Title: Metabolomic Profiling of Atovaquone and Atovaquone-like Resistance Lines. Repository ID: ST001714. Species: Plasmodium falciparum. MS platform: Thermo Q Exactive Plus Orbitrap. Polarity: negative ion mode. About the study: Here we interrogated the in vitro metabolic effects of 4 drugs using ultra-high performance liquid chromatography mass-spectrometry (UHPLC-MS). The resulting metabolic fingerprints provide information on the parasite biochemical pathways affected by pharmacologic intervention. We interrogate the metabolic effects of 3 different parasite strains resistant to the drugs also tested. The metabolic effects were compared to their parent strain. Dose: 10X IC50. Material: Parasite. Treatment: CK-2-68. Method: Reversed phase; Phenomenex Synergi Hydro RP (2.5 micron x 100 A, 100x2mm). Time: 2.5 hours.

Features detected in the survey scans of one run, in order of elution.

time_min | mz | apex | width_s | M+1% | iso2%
7.41 | 172.098 | 1.6e5 | 17 | - | -
7.41 | 108.012 | 1.5e5 | 4 | - | -
7.41 | 280.239 | 1.4e5 | 4 | - | -
7.41 | 383.232 | 1.2e5 | 4 | - | -
7.41 | 232.119 | 1.1e5 | 13 | - | -
7.41 | 128.018 | 1.1e5 | 4 | - | -
7.41 | 327.169 | 1.0e5 | 5 | - | -
7.41 | 142.979 | 9.7e4 | 5 | - | -
7.42 | 264.952 | 5.5e5 | 4 | - | -
7.42 | 254.959 | 5.0e5 | 9 | - | -
7.42 | 164.957 | 4.7e5 | 4 | - | -
7.42 | 88.988 | 3.7e5 | 6 | - | -
7.42 | 133.014 | 3.4e5 | 5 | - | -
7.42 | 180.088 | 2.8e5 | 14 | - | -
7.42 | 198.918 | 2.5e5 | 4 | - | -
7.42 | 274.104 | 2.4e5 | 5 | - | -
7.42 | 158.119 | 2.0e5 | 12 | - | -
7.42 | 158.974 | 2.0e5 | 5 | - | -
7.42 | 175.098 | 2.0e5 | 5 | - | -
7.42 | 187.001 | 1.9e5 | 4 | - | -
7.42 | 96.979 | 1.8e5 | 7 | - | -
7.42 | 378.981 | 1.8e5 | 13 | - | -
7.42 | 112.986 | 1.7e5 | 18 | - | -
7.42 | 155.071 | 1.6e5 | 13 | - | -
7.42 | 186.965 | 1.6e5 | 7 | - | -
7.42 | 115.040 | 1.5e5 | 15 | - | -
7.42 | 149.045 | 1.4e5 | 10 | - | -
7.42 | 341.026 | 1.3e5 | 7 | - | -
7.42 | 260.976 | 1.2e5 | 4 | - | -
7.42 | 143.071 | 1.1e5 | 7 | - | -
7.42 | 348.195 | 1.1e5 | 4 | - | -
7.42 | 165.035 | 1.1e5 | 5 | - | -
7.42 | 131.010 | 9.9e4 | 5 | - | -
7.42 | 219.087 | 9.8e4 | 4 | - | -
7.42 | 154.015 | 9.7e4 | 4 | - | -
7.42 | 364.190 | 9.5e4 | 3 | - | -
7.42 | 163.061 | 9.4e4 | 9 | - | -
7.43 | 402.092 | 4.7e5 | 5 | 12 | -
7.43 | 127.001 | 4.5e5 | 5 | - | -
7.43 | 201.017 | 4.2e5 | 3 | - | -
7.43 | 234.976 | 2.0e5 | 7 | - | -
7.43 | 101.024 | 1.7e5 | 5 | - | -
7.43 | 202.987 | 1.3e5 | 5 | - | -
7.43 | 164.889 | 9.4e4 | 4 | - | -
7.43 | 96.963 | 9.3e4 | 4 | - | -
7.44 | 211.074 | 3.2e5 | 4 | - | -
7.44 | 208.074 | 1.5e5 | 4 | - | -
7.44 | 223.020 | 1.3e5 | 4 | - | -
7.44 | 210.090 | 1.3e5 | 7 | - | -
7.44 | 213.071 | 1.1e5 | 4 | - | -
7.45 | 122.976 | 6.3e5 | 10 | - | -
7.45 | 265.169 | 6.0e5 | 5 | 11 | 31
7.45 | 284.155 | 5.5e5 | 4 | 13 | 56
7.45 | 193.035 | 4.6e5 | 12 | - | -
7.45 | 249.174 | 2.7e5 | 4 | 10 | 33
7.45 | 194.095 | 1.4e5 | 5 | - | -
7.45 | 195.043 | 1.1e5 | 4 | - | -
7.45 | 230.914 | 9.8e4 | 3 | - | -
7.46 | 270.140 | 4.9e5 | 4 | 11 | 57
7.46 | 116.972 | 4.1e5 | 4 | - | -
7.46 | 153.869 | 2.0e5 | 3 | - | -
7.46 | 155.866 | 1.3e5 | 3 | - | -
7.46 | 118.969 | 1.3e5 | 4 | - | -
7.46 | 248.142 | 1.1e5 | 5 | - | -
7.47 | 214.113 | 6.5e5 | 10 | 10 | 66
7.47 | 192.959 | 2.6e5 | 5 | - | -
7.47 | 198.054 | 1.8e5 | 6 | - | -
7.47 | 152.872 | 1.7e5 | 5 | - | -
7.48 | 156.925 | 4.3e5 | 13 | - | -
7.48 | 135.895 | 4.2e5 | 7 | 8 | 42
7.48 | 193.816 | 2.5e5 | 5 | - | -
7.48 | 252.905 | 2.2e5 | 5 | - | -
7.48 | 402.071 | 1.2e5 | 4 | - | -
7.48 | 484.987 | 1.2e5 | 4 | - | -
7.48 | 162.839 | 1.2e5 | 22 | - | -
7.48 | 160.842 | 1.1e5 | 7 | - | -
7.48 | 192.902 | 1.0e5 | 7 | - | -
7.48 | 173.057 | 9.5e4 | 7 | - | -
7.48 | 549.062 | 9.5e4 | 6 | - | -
7.48 | 268.870 | 9.2e4 | 8 | - | -
7.49 | 201.802 | 4.8e5 | 6 | - | -
7.49 | 290.088 | 3.1e5 | 5 | 13 | -
7.49 | 423.092 | 2.2e5 | 7 | 15 | -
7.49 | 316.981 | 1.6e5 | 10 | - | -
7.49 | 238.796 | 1.4e5 | 5 | - | -
7.49 | 190.905 | 1.4e5 | 6 | - | -
7.49 | 208.867 | 1.2e5 | 24 | - | -
7.50 | 272.089 | 4.0e5 | 6 | 11 | -
7.50 | 234.802 | 4.0e5 | 6 | - | -
7.50 | 236.799 | 3.7e5 | 6 | - | -
7.50 | 230.801 | 3.2e5 | 5 | - | -
7.50 | 231.803 | 2.8e5 | 7 | - | -
7.50 | 233.800 | 2.7e5 | 5 | - | -
7.50 | 228.804 | 2.6e5 | 6 | - | -
7.50 | 232.801 | 2.6e5 | 6 | - | -
7.50 | 234.799 | 2.5e5 | 6 | - | -
7.50 | 155.011 | 1.8e5 | 6 | - | -
7.50 | 233.803 | 1.7e5 | 5 | - | -
7.50 | 236.804 | 1.6e5 | 6 | - | -
7.50 | 238.801 | 1.6e5 | 6 | - | -
7.50 | 235.800 | 1.5e5 | 7 | - | -
7.50 | 232.799 | 1.4e5 | 4 | - | -
7.51 | 294.999 | 4.5e5 | 8 | 6 | 29
7.52 | 264.988 | 2.5e5 | 6 | - | -
7.52 | 206.870 | 1.8e5 | 23 | - | -
7.52 | 349.054 | 1.3e5 | 7 | 12 | -
7.52 | 180.860 | 1.2e5 | 10 | - | -
7.52 | 489.041 | 1.1e5 | 5 | - | -
7.52 | 286.970 | 1.0e5 | 7 | - | -
7.55 | 201.101 | 6.4e5 | 22 | - | -
7.55 | 155.011 | 1.7e5 | 4 | - | -
7.58 | 146.032 | 3.2e5 | 7 | - | -
7.58 | 127.017 | 1.5e5 | 11 | - | -
7.58 | 148.864 | 1.4e5 | 7 | - | -
7.59 | 257.095 | 9.3e4 | 17 | - | -
7.61 | 459.007 | 3.0e5 | 8 | 14 | 32
7.61 | 116.035 | 2.5e5 | 7 | 5 | -
7.61 | 124.991 | 1.5e5 | 5 | - | -
7.61 | 182.023 | 1.3e5 | 5 | - | -
7.63 | 362.167 | 1.8e5 | 17 | 13 | -
7.64 | 148.864 | 1.6e5 | 2 | - | -
7.65 | 144.035 | 5.2e5 | 17 | 6 | -
7.65 | 260.088 | 4.5e5 | 5 | 10 | -
7.65 | 364.164 | 2.0e5 | 17 | 17 | -
7.65 | 290.088 | 1.8e5 | 7 | 12 | -
7.65 | 127.017 | 1.5e5 | 5 | - | -
7.66 | 229.083 | 3.3e5 | 17 | - | -
7.67 | 253.101 | 2.6e5 | 17 | 10 | -
7.68 | 366.161 | 1.1e5 | 17 | - | -
7.68 | 87.009 | 9.2e4 | 5 | - | -
7.69 | 89.032 | 1.5e5 | 5 | - | -
7.70 | 144.870 | 5.8e5 | 14 | - | -
7.70 | 146.867 | 5.7e5 | 13 | - | -
7.70 | 255.098 | 2.7e5 | 18 | - | -
7.70 | 148.864 | 1.8e5 | 6 | - | -
7.71 | 280.907 | 9.2e4 | 8 | - | -
7.72 | 187.042 | 3.0e5 | 2 | - | -
7.73 | 114.020 | 6.2e5 | 6 | 6 | -
7.73 | 193.002 | 5.7e5 | 6 | 6 | 35
7.73 | 420.227 | 2.5e5 | 19 | 19 | 51
7.73 | 114.033 | 1.2e5 | 5 | - | -
7.73 | 271.052 | 1.0e5 | 7 | - | -
7.73 | 250.880 | 1.0e5 | 4 | - | -
7.74 | 228.965 | 6.5e5 | 9 | - | -
7.74 | 158.022 | 5.2e5 | 6 | 6 | -
7.74 | 122.976 | 3.6e5 | 14 | - | -
7.74 | 269.054 | 3.3e5 | 7 | - | -
7.74 | 290.965 | 2.5e5 | 9 | - | -
7.74 | 418.230 | 1.8e5 | 20 | - | -
7.74 | 439.096 | 1.7e5 | 6 | - | -
7.74 | 365.002 | 1.0e5 | 6 | - | -
7.74 | 186.045 | 9.7e4 | 9 | - | -
7.75 | 119.035 | 4.1e5 | 6 | 8 | -
7.75 | 230.962 | 2.1e5 | 8 | - | -
7.75 | 216.981 | 1.5e5 | 4 | - | -
7.75 | 388.942 | 1.2e5 | 6 | - | -
7.76 | 366.960 | 1.2e5 | 7 | - | -
7.77 | 239.044 | 4.3e5 | 6 | - | -
7.77 | 214.984 | 3.6e5 | 6 | - | -
7.77 | 179.056 | 2.4e5 | 8 | - | -
7.77 | 89.039 | 1.1e5 | 3 | - | -
7.78 | 94.925 | 5.7e5 | 31 | - | -
7.78 | 250.880 | 2.6e5 | 5 | - | -
7.78 | 89.033 | 2.5e5 | 3 | - | -
7.78 | 173.057 | 2.1e5 | 6 | - | -
7.78 | 89.017 | 2.1e5 | 4 | - | -
7.78 | 157.046 | 1.5e5 | 4 | - | -
7.78 | 241.041 | 1.5e5 | 6 | - | -
7.78 | 290.099 | 1.5e5 | 8 | - | -
7.78 | 276.984 | 1.1e5 | 6 | - | -
7.78 | 251.881 | 1.1e5 | 6 | - | -
7.78 | 192.902 | 9.6e4 | 8 | - | -
7.79 | 371.051 | 6.9e5 | 4 | 9 | -
7.79 | 252.881 | 3.0e5 | 6 | - | -
7.79 | 249.881 | 2.1e5 | 6 | - | -
7.79 | 246.882 | 2.0e5 | 6 | - | -
7.79 | 116.035 | 1.4e5 | 7 | - | -
7.79 | 89.018 | 1.4e5 | 5 | - | -
7.79 | 190.905 | 1.2e5 | 8 | - | -
7.79 | 248.880 | 1.2e5 | 5 | - | -
7.79 | 254.883 | 1.2e5 | 6 | - | -
7.79 | 96.922 | 1.1e5 | 26 | - | -
7.79 | 326.076 | 1.0e5 | 5 | - | -
7.79 | 254.878 | 9.6e4 | 6 | - | -
7.80 | 274.104 | 2.0e5 | 5 | - | -
7.81 | 399.083 | 6.8e5 | 4 | 10 | -
7.81 | 136.026 | 3.5e5 | 6 | - | -
7.82 | 256.996 | 3.8e5 | 5 | - | -
7.82 | 187.001 | 3.6e5 | 17 | - | -
7.82 | 247.013 | 2.0e5 | 17 | - | -
7.82 | 318.997 | 1.8e5 | 5 | - | -
7.82 | 94.981 | 1.6e5 | 16 | - | -
7.82 | 179.034 | 1.5e5 | 7 | - | -
7.82 | 258.993 | 1.2e5 | 5 | - | -
7.82 | 89.019 | 1.2e5 | 7 | - | -
7.82 | 212.887 | 9.8e4 | 14 | - | -
7.83 | 187.042 | 3.9e5 | 7 | 7 | -
7.83 | 114.024 | 2.5e5 | 8 | - | -
7.83 | 227.030 | 2.0e5 | 5 | - | -
7.83 | 298.963 | 1.4e5 | 5 | - | -
7.83 | 168.914 | 1.2e5 | 14 | - | -
7.83 | 183.025 | 1.0e5 | 8 | - | -
7.83 | 225.034 | 9.8e4 | 5 | - | -
7.84 | 134.031 | 2.0e5 | 8 | - | -
7.84 | 181.030 | 1.8e5 | 5 | - | -
7.84 | 139.017 | 1.0e5 | 6 | - | -
7.85 | 189.058 | 3.4e5 | 6 | - | -
7.85 | 133.031 | 1.5e5 | 11 | - | -
7.85 | 157.012 | 1.1e5 | 5 | - | -
7.85 | 185.043 | 1.0e5 | 4 | - | -
7.87 | 129.032 | 1.4e5 | 6 | - | -
7.87 | 180.007 | 1.1e5 | 6 | - | -
7.88 | 325.115 | 5.5e5 | 7 | 16 | -
7.88 | 257.078 | 3.2e5 | 4 | - | -
7.88 | 459.007 | 9.3e4 | 8 | - | -
7.89 | 185.994 | 5.9e5 | 6 | 6 | 32
7.89 | 226.012 | 5.3e5 | 6 | 7 | -
7.89 | 216.093 | 5.1e5 | 17 | 10 | 65
7.89 | 194.956 | 1.5e5 | 30 | - | -
7.89 | 240.049 | 1.5e5 | 6 | - | -
7.89 | 218.067 | 1.4e5 | 5 | - | -
7.90 | 210.038 | 6.0e5 | 6 | 8 | -
7.90 | 119.035 | 5.1e5 | 55 | 5 | -
7.90 | 247.994 | 1.2e5 | 5 | - | -
7.90 | 274.152 | 1.0e5 | 23 | - | -
7.92 | 192.959 | 5.2e5 | 30 | - | -
7.92 | 319.044 | 4.5e5 | 13 | 11 | -
7.92 | 230.015 | 2.9e5 | 14 | - | -
7.92 | 423.030 | 2.4e5 | 9 | 15 | -
7.92 | 265.169 | 2.3e5 | 30 | - | -
7.92 | 326.989 | 2.2e5 | 12 | - | -
7.92 | 286.971 | 1.7e5 | 11 | - | -
7.92 | 153.869 | 1.1e5 | 17 | - | -
7.93 | 287.052 | 3.5e5 | 6 | 12 | -
7.93 | 284.155 | 3.3e5 | 24 | - | -
7.93 | 272.155 | 1.4e5 | 24 | - | -
7.93 | 257.004 | 1.3e5 | 14 | - | -
7.93 | 208.983 | 1.1e5 | 30 | - | -
7.93 | 127.017 | 1.1e5 | 30 | - | -
7.94 | 156.991 | 2.2e5 | 6 | - | -
7.95 | 85.008 | 2.4e5 | 23 | - | -
7.95 | 157.012 | 2.0e5 | 5 | - | -
7.95 | 210.090 | 1.4e5 | 28 | - | -
7.96 | 133.014 | 1.2e5 | 33 | - | -
7.97 | 300.049 | 4.3e5 | 10 | - | -
7.97 | 118.969 | 3.6e5 | 29 | - | -
7.97 | 186.966 | 2.4e5 | 28 | - | -
7.97 | 311.015 | 1.4e5 | 14 | - | -
7.97 | 111.004 | 1.3e5 | 28 | - | -
7.97 | 129.015 | 1.2e5 | 13 | - | -
7.97 | 248.142 | 1.1e5 | 28 | - | -
7.97 | 131.010 | 1.0e5 | 28 | - | -
7.97 | 165.035 | 9.6e4 | 25 | - | -
7.98 | 286.152 | 2.0e5 | 25 | - | -
7.98 | 139.038 | 1.1e5 | 26 | - | -
8.00 | 109.008 | 1.4e5 | 27 | - | -
8.01 | 208.075 | 1.1e5 | 28 | - | -
8.01 | 147.030 | 1.1e5 | 6 | - | -
8.02 | 146.962 | 2.0e5 | 7 | - | -
8.02 | 208.962 | 1.8e5 | 7 | - | -
8.03 | 192.988 | 4.2e5 | 8 | - | -
8.03 | 168.944 | 3.0e5 | 8 | - | -
8.03 | 246.978 | 2.9e5 | 9 | - | -
8.03 | 248.975 | 9.9e4 | 7 | - | -
8.04 | 290.044 | 4.3e5 | 7 | 12 | -
8.04 | 432.010 | 2.7e5 | 8 | 13 | -
8.04 | 370.010 | 2.6e5 | 8 | 11 | 33
8.04 | 345.276 | 2.1e5 | 27 | - | -
8.04 | 416.037 | 1.5e5 | 8 | - | -
8.04 | 669.074 | 1.5e5 | 6 | 21 | -
8.04 | 318.077 | 1.4e5 | 7 | - | -
8.04 | 170.941 | 1.3e5 | 7 | - | -
8.04 | 230.944 | 9.9e4 | 8 | - | -
8.05 | 267.066 | 3.5e5 | 10 | 10 | -
8.05 | 239.059 | 2.3e5 | 7 | 10 | -
8.07 | 285.086 | 2.3e5 | 7 | 15 | -
8.07 | 271.037 | 1.9e5 | 6 | - | -
8.07 | 301.059 | 1.4e5 | 7 | - | -
8.08 | 211.074 | 4.7e5 | 28 | 9 | -
8.08 | 151.038 | 1.6e5 | 20 | - | -
8.08 | 261.041 | 1.2e5 | 6 | - | -
8.09 | 119.032 | 1.3e5 | 27 | - | -
8.12 | 213.071 | 1.6e5 | 28 | - | -
8.13 | 153.015 | 1.6e5 | 28 | - | -
8.13 | 129.015 | 1.1e5 | 4 | - | -
8.14 | 155.011 | 1.9e5 | 28 | - | -
8.14 | 157.012 | 1.8e5 | 20 | - | -
8.14 | 195.043 | 1.4e5 | 27 | - | -
8.14 | 154.015 | 1.3e5 | 27 | - | -
8.15 | 152.019 | 1.3e5 | 27 | - | -
8.18 | 226.145 | 2.7e5 | 70 | 16 | -
8.18 | 305.023 | 2.3e5 | 14 | - | -
8.18 | 164.957 | 1.7e5 | 22 | - | -
8.18 | 198.976 | 1.1e5 | 24 | - | -
8.19 | 220.996 | 1.1e5 | 24 | - | -
8.19 | 180.842 | 9.3e4 | 7 | - | -
8.20 | 114.896 | 3.5e5 | 6 | - | -
8.20 | 116.894 | 3.2e5 | 6 | - | -
8.20 | 265.050 | 2.6e5 | 6 | - | -
8.20 | 130.087 | 1.9e5 | 33 | - | -
8.20 | 162.920 | 1.1e5 | 5 | - | -
8.20 | 118.891 | 1.1e5 | 6 | - | -
8.21 | 299.006 | 6.8e5 | 22 | 9 | -
8.21 | 160.999 | 6.4e5 | 18 | - | -
8.21 | 327.020 | 4.4e5 | 5 | 10 | 107
8.21 | 112.986 | 2.6e5 | 30 | - | -
8.21 | 254.959 | 2.4e5 | 24 | - | -
8.21 | 148.061 | 2.3e5 | 100 | - | -
8.21 | 162.996 | 2.0e5 | 19 | - | -
8.21 | 101.024 | 1.5e5 | 51 | - | -
8.21 | 284.990 | 1.5e5 | 16 | - | -
8.21 | 195.099 | 1.5e5 | 22 | - | -
8.21 | 285.067 | 1.1e5 | 6 | - | -
8.21 | 329.097 | 1.1e5 | 7 | 33 | -
8.21 | 160.922 | 9.8e4 | 5 | - | -
8.21 | 203.067 | 9.8e4 | 6 | - | -
8.22 | 202.987 | 6.2e5 | 22 | 7 | -
8.22 | 289.033 | 5.8e5 | 11 | 9 | -
8.22 | 283.070 | 3.4e5 | 6 | - | -
8.22 | 149.043 | 2.5e5 | 21 | - | -
8.22 | 157.087 | 2.3e5 | 84 | - | -
8.22 | 260.976 | 1.9e5 | 19 | - | -
8.22 | 267.046 | 1.9e5 | 14 | - | -
8.22 | 143.071 | 1.4e5 | 84 | - | -
8.22 | 102.957 | 1.1e5 | 24 | - | -
8.22 | 113.022 | 9.4e4 | 15 | - | -
8.23 | 209.004 | 3.2e5 | 14 | - | -
8.23 | 381.009 | 9.8e4 | 13 | - | -
8.24 | 143.991 | 1.5e5 | 10 | - | -
8.24 | 125.023 | 1.3e5 | 23 | - | -
8.24 | 181.009 | 1.2e5 | 13 | - | -
8.24 | 174.992 | 9.5e4 | 16 | - | -
8.24 | 140.977 | 9.3e4 | 28 | - | -
8.24 | 291.008 | 9.2e4 | 13 | - | -
8.25 | 253.031 | 1.2e5 | 24 | - | -
8.26 | 229.069 | 1.6e5 | 15 | - | -
8.26 | 215.054 | 1.4e5 | 21 | - | -
8.26 | 205.984 | 1.4e5 | 5 | - | -
8.26 | 133.051 | 1.0e5 | 7 | - | -
8.26 | 189.008 | 1.0e5 | 16 | - | -
8.27 | 171.006 | 6.6e5 | 8 | 4 | -
8.27 | 155.071 | 2.6e5 | 84 | - | -
8.27 | 145.087 | 2.6e5 | 28 | 9 | -
8.27 | 149.045 | 1.7e5 | 34 | - | -
8.27 | 135.045 | 1.7e5 | 97 | - | -
8.27 | 171.103 | 1.5e5 | 83 | - | -
8.27 | 264.137 | 1.0e5 | 30 | - | -
8.27 | 117.036 | 1.0e5 | 19 | - | -
8.28 | 251.071 | 2.9e5 | 5 | - | -
8.28 | 235.119 | 1.2e5 | 48 | - | -
8.28 | 175.097 | 1.1e5 | 48 | - | -
8.29 | 201.017 | 1.9e5 | 42 | - | -
8.30 | 426.035 | 2.8e5 | 14 | 11 | -
8.30 | 364.035 | 2.5e5 | 13 | 12 | 31
8.30 | 566.106 | 1.5e5 | 8 | 19 | -
8.31 | 253.060 | 2.8e5 | 6 | - | -
8.31 | 636.146 | 1.5e5 | 10 | - | -
8.32 | 306.023 | 2.0e5 | 5 | 11 | -
8.32 | 187.072 | 1.2e5 | 8 | - | -
8.35 | 635.142 | 7.2e5 | 10 | - | -
8.35 | 272.089 | 3.3e5 | 9 | 10 | -
8.35 | 342.053 | 1.3e5 | 9 | - | -
8.38 | 406.002 | 1.4e5 | 9 | - | -
8.38 | 711.137 | 1.3e5 | 9 | 28 | -
8.39 | 651.107 | 1.1e5 | 11 | - | -
8.40 | 307.075 | 6.8e5 | 9 | - | -
8.40 | 330.054 | 1.6e5 | 12 | - | -
8.41 | 329.062 | 4.3e5 | 12 | - | -
8.41 | 404.045 | 4.1e5 | 13 | 13 | -
8.41 | 491.085 | 3.0e5 | 12 | - | -
8.42 | 306.021 | 1.6e5 | 8 | - | -
8.43 | 229.156 | 1.7e5 | 26 | - | -
8.43 | 410.062 | 1.5e5 | 15 | - | -
8.43 | 155.011 | 1.1e5 | 16 | - | -
8.45 | 109.008 | 1.2e5 | 15 | - | -
8.50 | 154.928 | 3.9e5 | 18 | - | -
8.50 | 146.983 | 1.4e5 | 18 | - | -
8.50 | 195.043 | 1.0e5 | 18 | - | -
8.51 | 205.984 | 2.7e5 | 12 | - | -
8.51 | 156.925 | 1.3e5 | 18 | - | -
8.52 | 215.033 | 2.7e5 | 9 | - | -
8.52 | 222.999 | 1.8e5 | 20 | - | -
8.53 | 196.092 | 5.1e5 | 19 | - | -
8.53 | 149.043 | 1.9e5 | 18 | - | -
8.53 | 149.061 | 1.4e5 | 84 | - | -
8.54 | 195.099 | 1.4e5 | 18 | - | -
8.57 | 118.969 | 2.6e5 | 17 | - | -
8.57 | 192.958 | 2.3e5 | 19 | - | -
8.57 | 219.087 | 1.6e5 | 68 | - | -
8.57 | 186.046 | 1.5e5 | 18 | 17 | -
8.58 | 125.003 | 9.3e4 | 16 | - | -
8.59 | 202.987 | 5.7e5 | 51 | 6 | -
8.59 | 145.087 | 2.3e5 | 56 | - | -
8.59 | 254.959 | 2.0e5 | 19 | - | -
8.59 | 164.957 | 1.5e5 | 18 | - | -
8.59 | 157.012 | 1.4e5 | 19 | - | -
8.59 | 119.032 | 1.1e5 | 17 | 17 | -
8.60 | 116.972 | 7.0e5 | 18 | - | -
8.60 | 160.999 | 5.0e5 | 17 | 5 | 34
8.60 | 209.004 | 3.4e5 | 18 | 7 | -
